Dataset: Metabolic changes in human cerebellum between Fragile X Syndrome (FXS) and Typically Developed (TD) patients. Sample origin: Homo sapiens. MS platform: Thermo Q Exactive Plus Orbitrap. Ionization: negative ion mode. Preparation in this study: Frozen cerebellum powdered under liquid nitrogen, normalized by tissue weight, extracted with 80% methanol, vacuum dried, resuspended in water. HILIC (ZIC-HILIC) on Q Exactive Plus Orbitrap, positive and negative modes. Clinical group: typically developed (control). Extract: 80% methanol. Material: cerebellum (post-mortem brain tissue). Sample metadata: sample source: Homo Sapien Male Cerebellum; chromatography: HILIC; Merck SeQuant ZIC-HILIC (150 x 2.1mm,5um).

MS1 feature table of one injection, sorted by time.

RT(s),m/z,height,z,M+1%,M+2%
98,225.089,5.0e4,-,-,-
98,97.028,2.9e4,-,-,-
99,91.021,2.0e5,-,-,-
100,121.028,2.1e5,-,-,-
103,207.138,3.3e4,-,-,-
105,204.913,3.1e4,-,-,-
106,191.093,3.1e4,-,-,-
106,145.086,3.0e4,-,-,-
108,71.012,3.9e4,-,-,-
108,152.923,3.0e4,-,-,-
109,888.626,2.2e5,1,55,26
109,747.519,3.3e4,-,-,-
111,904.620,2.3e5,1,52,-
111,216.853,2.0e5,-,-,-
111,806.547,9.0e4,1,46,-
111,902.642,6.0e4,1,60,-
111,918.635,4.9e4,1,74,-
111,217.853,4.5e4,-,-,-
111,585.208,4.0e4,1,39,-
111,932.652,3.6e4,-,-,-
111,233.917,3.2e4,-,-,-
112,186.078,2.4e5,-,-,-
112,146.024,2.4e5,-,-,-
112,133.051,2.3e5,-,-,-
112,91.021,1.9e5,-,-,-
112,147.067,1.8e5,-,-,-
112,122.035,1.8e5,-,-,-
112,108.019,1.1e5,-,-,-
112,97.039,1.0e5,-,-,-
112,213.089,9.5e4,-,-,-
112,473.283,9.2e4,1,33,-
112,225.089,8.8e4,-,-,-
112,892.620,8.0e4,1,58,-
112,161.046,7.8e4,-,-,-
112,838.560,7.6e4,1,42,-
112,184.062,7.2e4,-,-,-
112,883.535,7.0e4,1,51,-
112,810.530,6.6e4,1,64,-
112,203.093,5.4e4,-,-,-
112,239.105,5.1e4,-,-,-
112,425.110,4.2e4,1,32,-
112,228.089,4.2e4,-,-,-
112,230.104,4.1e4,-,-,-
112,547.284,4.0e4,1,38,-
112,237.090,3.9e4,-,-,-
112,321.211,3.8e4,1,36,-
112,255.100,3.7e4,-,-,-
112,150.030,3.6e4,-,-,-
112,223.073,3.6e4,-,-,-
112,138.019,3.4e4,-,-,-
112,232.084,3.1e4,-,-,-
112,241.084,3.0e4,-,-,-
112,199.097,3.0e4,-,-,-
112,227.105,3.0e4,-,-,-
112,392.761,7.9e4,2,52,-
112,307.195,4.0e4,-,-,-
114,393.769,2.1e5,2,47,-
114,906.635,1.4e5,1,73,26
114,416.761,1.3e5,2,63,-
114,812.546,7.5e4,1,46,-
114,857.520,7.4e4,1,53,-
114,760.515,6.5e4,1,49,-
114,311.296,5.5e4,1,21,-
114,878.604,5.5e4,-,-,-
114,809.520,5.0e4,-,-,-
114,279.164,4.5e4,-,-,-
114,863.567,4.2e4,-,-,-
114,427.300,3.9e4,1,27,-
114,314.168,3.8e4,-,-,-
114,298.156,2.5e5,1,11,5
114,293.178,2.0e5,1,16,4
114,370.279,1.0e5,1,25,-
114,411.094,5.6e4,1,27,-
114,309.174,4.5e4,1,15,-
114,307.159,3.8e4,-,-,-
115,837.548,7.9e4,-,-,-
115,299.149,6.4e4,1,19,-
115,223.028,6.1e4,-,-,-
115,309.153,5.3e4,1,29,55
115,358.242,5.2e4,1,29,-
115,814.562,5.1e4,-,-,-
115,323.169,4.9e4,-,-,-
115,327.233,3.8e4,-,-,-
115,342.247,3.5e4,1,27,-
115,299.259,3.4e4,-,-,-
115,87.618,3.1e4,-,-,-
115,240.059,2.9e4,-,-,-
115,313.079,1.1e5,1,23,14
115,511.305,2.9e4,-,-,-
117,136.891,1.9e5,-,-,-
117,509.289,1.6e5,1,25,-
117,303.233,8.6e4,1,26,-
117,555.273,5.6e4,1,36,-
117,271.228,4.0e4,-,-,-
117,776.561,3.7e4,-,-,-
117,726.545,3.7e4,-,-,-
117,132.899,3.6e4,-,-,-
117,342.265,2.9e4,-,-,-
117,303.145,1.1e5,1,19,-
117,279.233,6.0e4,1,19,-
117,297.244,5.9e4,1,21,-
117,609.215,5.7e4,1,37,-
117,269.131,4.9e4,-,-,-
117,583.199,4.1e4,1,27,-
117,295.137,2.8e4,-,-,-
118,483.273,1.1e5,1,25,-
118,135.894,7.8e4,-,-,-
118,774.546,5.6e4,1,57,-
118,750.545,4.5e4,-,-,-
118,748.528,3.6e4,-,-,-
118,437.241,1.5e5,-,-,-
118,252.073,1.1e5,-,-,-
118,284.223,7.1e4,-,-,-
118,561.380,5.2e4,1,38,-
118,255.246,3.5e4,-,-,-
118,481.258,2.8e4,-,-,-
119,134.035,2.6e5,-,-,-
119,92.024,2.6e5,-,-,-
119,136.051,2.5e5,-,-,-
119,157.051,2.5e5,-,-,-
119,150.066,2.5e5,-,-,-
119,163.062,2.5e5,-,-,-
119,186.078,2.3e5,-,-,-
119,248.080,2.3e5,2,29,-
119,159.067,2.2e5,-,-,-
119,122.035,2.1e5,-,-,-
119,118.040,2.1e5,-,-,-
119,107.043,2.0e5,-,-,-
119,105.045,2.0e5,-,-,-
119,124.050,1.9e5,-,-,-
119,162.066,1.8e5,-,-,-
119,147.067,1.7e5,-,-,-
119,121.051,1.7e5,-,-,-
119,175.062,1.7e5,-,-,-
119,107.024,1.6e5,-,-,-
119,189.077,1.6e5,-,-,-
119,138.066,1.6e5,-,-,-
119,99.019,1.5e5,-,-,-
119,198.078,1.4e5,-,-,-
119,173.082,1.4e5,-,-,-
119,172.062,1.4e5,-,-,-
119,110.035,1.3e5,-,-,-
119,177.077,1.3e5,-,-,-
119,114.018,1.3e5,-,-,-
119,146.071,1.2e5,-,-,-
119,144.056,1.2e5,-,-,-
119,111.055,1.1e5,-,-,-
119,149.046,1.1e5,-,-,-
119,125.034,1.1e5,-,-,-
119,173.046,1.1e5,-,-,-
119,202.073,1.0e5,-,-,-
119,187.062,9.6e4,-,-,-
119,95.024,9.0e4,-,-,-
119,108.055,8.3e4,-,-,-
119,134.071,8.3e4,-,-,-
119,165.077,8.2e4,-,-,-
119,184.062,8.1e4,-,-,-
119,160.051,7.9e4,-,-,-
119,225.089,7.8e4,-,-,-
119,216.089,7.2e4,-,-,-
119,200.094,7.2e4,-,-,-
119,161.082,7.1e4,-,-,-
119,146.035,6.5e4,-,-,-
119,96.055,6.0e4,-,-,-
119,492.181,5.0e4,1,33,-
119,151.050,5.0e4,-,-,-
119,243.100,5.0e4,-,-,-
119,201.077,4.9e4,-,-,-
119,204.088,4.7e4,-,-,-
119,183.967,3.7e4,-,-,-
119,766.541,3.5e4,-,-,-
119,232.084,3.0e4,-,-,-
119,229.084,3.0e4,-,-,-
119,268.069,2.9e4,-,-,-
119,72.008,2.9e4,-,-,-
119,140.071,2.9e4,-,-,-
119,110.974,2.8e4,-,-,-
119,226.073,2.8e4,-,-,-
119,727.549,2.8e4,-,-,-
120,630.388,6.2e4,1,34,-
120,241.072,5.6e4,2,31,-
121,239.060,2.0e5,-,-,-
121,820.573,1.6e5,1,47,17
121,200.173,4.9e4,-,-,-
121,166.914,3.2e4,-,-,-
121,700.530,3.1e4,-,-,-
121,301.166,1.1e5,1,13,-
121,241.181,6.2e4,-,-,-
121,438.244,3.1e4,-,-,-
122,269.140,1.0e5,1,17,-
122,550.316,3.0e4,1,37,-
122,283.631,2.9e4,-,-,-
123,483.319,1.4e5,1,27,-
124,143.915,8.3e4,-,-,-
124,211.133,5.5e4,-,-,-
124,794.556,5.1e4,1,63,-
124,624.188,3.2e4,1,31,-
124,546.315,3.2e4,1,29,-
125,619.289,1.0e5,1,35,25
125,546.284,5.1e4,1,37,-
125,319.140,5.0e4,-,-,-
125,351.218,3.1e4,1,34,-
126,261.646,1.1e5,2,43,-
126,580.219,4.2e4,1,20,34
127,253.145,1.6e5,1,19,-
127,188.111,1.5e5,-,-,-
127,597.305,1.0e5,1,29,-
127,791.593,9.0e4,1,47,-
127,260.638,7.9e4,-,-,-
127,462.299,6.7e4,1,28,-
127,699.247,6.3e4,1,48,-
127,544.268,5.4e4,-,-,-
127,209.154,5.3e4,-,-,-
127,213.149,5.0e4,-,-,-
127,233.039,4.4e4,-,-,-
127,690.905,4.2e4,2,98,-
127,239.105,3.7e4,-,-,-
127,243.196,3.7e4,-,-,-
127,243.100,3.3e4,-,-,-
127,500.279,7.6e4,1,26,-
127,330.092,6.3e4,1,18,-
127,472.166,2.9e4,-,-,-
128,121.028,2.0e5,-,-,-
128,478.294,1.9e5,1,24,-
128,227.129,3.1e4,-,-,-
128,367.213,3.0e4,-,-,-
128,644.503,2.9e4,-,-,-
129,582.342,1.9e5,1,34,-
129,496.269,5.0e4,1,32,-
129,326.001,3.8e4,-,-,-
129,604.326,3.1e4,1,37,-
130,436.284,2.0e5,1,25,-
130,146.965,1.3e5,-,-,-
130,220.101,1.3e5,1,15,-
130,136.996,3.0e4,-,-,-
130,452.279,1.6e5,1,23,4
130,584.358,1.1e5,1,33,9
131,202.090,6.4e4,-,-,-
131,164.082,4.1e4,-,-,-
131,409.236,1.2e5,1,21,6
131,369.228,4.2e4,1,17,-
131,223.097,3.7e4,-,-,-
133,189.078,9.3e4,-,-,-
133,165.077,5.6e4,-,-,-
133,203.093,5.5e4,-,-,-
133,133.040,4.0e4,-,-,-
133,150.030,4.0e4,-,-,-
133,183.067,3.8e4,-,-,-
133,166.040,3.4e4,-,-,-
133,221.082,3.3e4,-,-,-
133,230.105,3.3e4,-,-,-
133,97.028,3.3e4,-,-,-
133,155.070,3.0e4,-,-,-
133,119.060,2.9e4,-,-,-
133,151.039,2.8e4,-,-,-
133,438.300,4.9e4,-,-,-
134,435.252,5.4e4,-,-,-
134,173.117,5.3e4,-,-,-
134,554.310,3.8e4,1,21,-
134,162.957,3.8e4,-,-,-
134,169.086,3.6e4,-,-,-
134,137.060,3.5e4,-,-,-
134,122.024,3.2e4,-,-,-
134,416.157,7.6e4,1,21,-
134,453.086,3.8e4,1,26,-
136,748.930,7.8e4,1,47,-
137,736.419,1.1e5,-,-,-
137,107.049,8.4e4,-,-,-
137,303.139,7.5e4,1,14,-
137,374.176,3.2e4,1,22,-
137,437.171,2.9e4,-,-,-
137,366.134,4.8e4,-,-,-
139,242.176,2.0e5,1,15,-
139,786.952,5.6e4,-,-,-
139,81.658,2.9e4,-,-,-
139,99.044,2.8e4,-,-,-
140,277.156,2.5e5,1,16,-
140,101.060,1.6e5,-,-,-
140,159.084,1.4e5,-,-,-
140,743.920,8.6e4,2,93,-
140,749.432,7.3e4,-,-,-
140,372.214,5.5e4,-,-,-
140,93.008,5.3e4,-,-,-
140,435.210,4.0e4,-,-,-
140,225.007,3.2e4,-,-,-
140,196.062,3.1e4,-,-,-
140,158.071,2.9e4,-,-,-
140,423.156,2.8e4,-,-,-
141,91.029,2.4e5,-,-,-
141,148.051,2.3e5,-,-,-
141,131.035,2.3e5,-,-,-
141,134.035,2.1e5,-,-,-
141,82.028,2.0e5,-,-,-
141,92.024,1.8e5,-,-,-
141,120.056,1.8e5,-,-,-
141,123.055,1.8e5,-,-,-
141,130.040,1.8e5,-,-,-
141,150.066,1.8e5,-,-,-
141,136.051,1.7e5,-,-,-
141,163.062,1.6e5,-,-,-
141,159.067,1.5e5,-,-,-
141,121.051,1.4e5,-,-,-
141,82.040,1.4e5,-,-,-
141,122.035,1.4e5,-,-,-
141,99.019,1.3e5,-,-,-
141,162.066,1.3e5,-,-,-
141,138.066,1.3e5,-,-,-
141,785.948,1.2e5,2,93,-
141,118.040,1.2e5,-,-,-
141,147.067,1.2e5,-,-,-
141,107.024,1.2e5,-,-,-
141,133.051,1.2e5,-,-,-
141,124.050,1.2e5,-,-,-
141,175.062,1.1e5,-,-,-
141,111.055,1.0e5,-,-,-
141,198.078,1.0e5,-,-,-
141,177.077,1.0e5,-,-,-
141,173.082,9.9e4,-,-,-
141,114.018,9.7e4,-,-,-
141,108.019,8.7e4,-,-,-
141,110.035,8.3e4,-,-,-
141,144.056,8.2e4,-,-,-
141,172.062,8.1e4,-,-,-
141,111.019,7.6e4,-,-,-
141,213.089,7.0e4,-,-,-
141,343.097,6.9e4,1,15,-
141,149.046,6.8e4,-,-,-
141,97.039,6.5e4,-,-,-
141,210.078,6.4e4,-,-,-
141,187.062,6.3e4,-,-,-
141,134.071,6.1e4,-,-,-
141,184.062,6.0e4,-,-,-
141,173.046,6.0e4,-,-,-
141,108.055,5.8e4,-,-,-
141,161.046,5.6e4,-,-,-
141,146.035,5.6e4,-,-,-
141,190.073,5.5e4,-,-,-
141,212.094,5.4e4,-,-,-
141,152.046,5.3e4,-,-,-
141,166.061,5.2e4,-,-,-
141,116.024,5.2e4,-,-,-
141,201.077,5.1e4,-,-,-
141,135.030,5.0e4,-,-,-
141,164.046,4.7e4,-,-,-
141,96.055,4.7e4,-,-,-
141,113.034,4.4e4,-,-,-
141,228.089,4.4e4,-,-,-
141,160.062,4.2e4,-,-,-
141,174.078,4.0e4,-,-,-
141,158.046,4.0e4,-,-,-
141,151.050,3.9e4,-,-,-
141,255.100,3.9e4,-,-,-
141,204.088,3.8e4,-,-,-
141,321.095,3.4e4,-,-,-
141,139.050,3.3e4,-,-,-
141,135.067,3.3e4,-,-,-
141,127.050,3.2e4,-,-,-
141,384.091,3.1e4,-,-,-
141,128.034,3.1e4,-,-,-
141,360.160,3.0e4,-,-,-
143,772.936,1.7e5,-,-,-
143,207.012,7.4e4,-,-,-
143,773.438,6.9e4,-,-,-
143,228.160,6.5e4,-,-,-
143,159.102,5.9e4,-,-,-
143,122.897,4.4e4,-,-,-
143,488.125,4.2e4,-,-,-
143,96.968,4.0e4,-,-,-
143,185.027,3.3e4,-,-,-
143,94.029,3.3e4,-,-,-
143,340.224,3.2e4,-,-,-
143,245.097,4.5e4,-,-,-
143,385.052,4.5e4,-,-,-
143,263.628,3.6e4,-,-,-
143,425.110,3.5e4,-,-,-
144,836.454,2.5e5,2,104,-
144,285.126,2.4e5,1,14,-
144,261.128,2.3e5,1,13,-
144,182.045,1.6e5,-,-,-
144,938.485,1.4e5,2,106,-
144,952.501,1.1e5,2,102,-
144,924.489,1.1e5,2,104,-
144,850.469,8.7e4,2,76,-
144,515.271,7.3e4,1,24,-
144,229.941,6.3e4,-,-,-
144,845.459,6.1e4,-,-,-
144,781.440,4.1e4,-,-,-
144,238.128,3.9e4,-,-,-
145,273.146,2.5e5,1,13,-
145,586.639,1.6e5,3,76,-
145,471.245,1.5e5,1,24,-
145,247.047,8.5e4,-,-,-
145,336.142,7.8e4,-,-,-
145,316.167,7.6e4,1,16,-
145,318.084,6.8e4,-,-,-
145,330.204,6.0e4,-,-,-
145,300.193,6.0e4,-,-,-
145,273.128,3.9e4,-,-,-
145,620.661,3.3e4,3,65,-
145,397.246,3.2e4,-,-,-
